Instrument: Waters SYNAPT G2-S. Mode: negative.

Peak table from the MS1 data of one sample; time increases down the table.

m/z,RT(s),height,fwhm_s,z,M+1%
281.104,1084,2.1e2,20,-,-
215.171,1087,3.0e2,93,-,-
369.166,1087,3.0e2,78,-,-
477.305,1087,2.9e2,99,-,-
336.222,1087,2.9e2,108,-,-
290.140,1087,2.7e2,29,-,-
339.173,1087,2.6e2,32,-,-
170.842,1087,2.6e2,23,-,-
290.062,1087,2.6e2,23,-,-
529.400,1087,2.5e2,110,-,-
208.993,1087,2.5e2,130,-,-
571.317,1087,2.5e2,87,-,-
332.917,1087,2.4e2,49,-,-
395.378,1087,2.3e2,29,-,-
479.136,1087,2.3e2,26,-,-
201.971,1087,2.0e2,23,-,-
273.962,1090,3.0e2,53,-,-
238.076,1090,2.6e2,52,-,-
211.140,1090,2.5e2,113,-,-
183.018,1090,2.5e2,32,-,-
265.110,1090,2.4e2,50,-,-
189.896,1090,2.1e2,58,-,-
263.132,1093,2.6e2,49,-,-
194.995,1093,2.3e2,29,-,-
641.588,1093,2.0e2,23,-,-
610.525,1096,2.8e2,102,-,-
298.155,1096,2.8e2,76,-,-
255.126,1096,2.6e2,34,-,-
157.941,1096,2.4e2,37,-,-
344.956,1096,2.4e2,32,-,-
954.580,1096,2.2e2,35,-,-
397.320,1100,2.8e2,157,-,-
1104.786,1100,2.7e2,81,-,-
693.489,1100,2.7e2,131,-,-
270.964,1100,2.6e2,119,-,-
209.160,1100,2.5e2,29,-,-
397.150,1100,2.4e2,78,-,-
683.379,1100,2.4e2,55,-,-
557.304,1100,2.1e2,26,-,-
235.175,1100,2.0e2,32,-,-
